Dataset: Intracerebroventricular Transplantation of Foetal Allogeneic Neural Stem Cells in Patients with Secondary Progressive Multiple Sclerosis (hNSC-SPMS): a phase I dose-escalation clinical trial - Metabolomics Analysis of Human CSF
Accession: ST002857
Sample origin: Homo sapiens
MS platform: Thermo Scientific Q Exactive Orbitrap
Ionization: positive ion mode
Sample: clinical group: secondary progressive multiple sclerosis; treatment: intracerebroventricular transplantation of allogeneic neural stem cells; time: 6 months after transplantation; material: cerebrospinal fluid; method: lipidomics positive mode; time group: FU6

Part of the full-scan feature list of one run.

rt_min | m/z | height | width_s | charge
2.88 | 203.0932 | 2.2e4 | 12 | -
2.88 | 598.2004 | 2.1e4 | 25 | -
2.88 | 181.0718 | 1.4e4 | 9 | -
2.90 | 685.1861 | 6.5e4 | 8 | -
2.90 | 687.1834 | 5.0e4 | 9 | 1
2.90 | 563.0750 | 3.1e4 | 8 | -
2.90 | 461.3624 | 2.0e4 | 5 | -
2.90 | 204.9935 | 1.6e4 | 13 | -
2.92 | 721.5069 | 2.3e5 | 7 | 1
2.92 | 750.5582 | 7.8e4 | 7 | 1
2.92 | 596.1370 | 6.4e4 | 8 | -
2.92 | 707.1691 | 6.2e4 | 7 | 1
2.92 | 703.5753 | 5.4e4 | 7 | -
2.92 | 473.2649 | 5.3e4 | 63 | -
2.92 | 244.1032 | 4.2e4 | 51 | -
2.92 | 655.1948 | 3.5e4 | 9 | -
2.92 | 459.2854 | 1.9e4 | 23 | -
2.94 | 664.4573 | 9.1e4 | 8 | -
2.94 | 764.5745 | 2.2e4 | 5 | -
2.94 | 246.1439 | 1.6e4 | 23 | -
2.97 | 782.5696 | 5.0e4 | 7 | -
2.97 | 758.5694 | 4.3e4 | 7 | -
2.97 | 261.1550 | 3.5e4 | 48 | -
2.97 | 261.1204 | 3.2e4 | 48 | -
2.97 | 221.1599 | 2.9e4 | 40 | -
2.97 | 183.0117 | 2.7e4 | 35 | -
2.97 | 369.0674 | 1.9e4 | 12 | -
2.97 | 242.1237 | 1.8e4 | 23 | -
2.99 | 326.0937 | 9.8e4 | 34 | -
2.99 | 852.2292 | 5.4e4 | 7 | 1
2.99 | 893.2559 | 4.3e4 | 7 | -
2.99 | 185.0858 | 4.1e4 | 54 | -
2.99 | 195.0542 | 3.4e4 | 48 | -
2.99 | 551.6325 | 3.0e4 | 9 | -
2.99 | 203.0768 | 2.6e4 | 44 | -
2.99 | 300.0242 | 2.5e4 | 33 | -
2.99 | 206.0276 | 2.4e4 | 42 | -
2.99 | 282.0136 | 2.4e4 | 29 | -
2.99 | 201.1084 | 2.3e4 | 43 | -
2.99 | 186.0857 | 2.1e4 | 33 | -
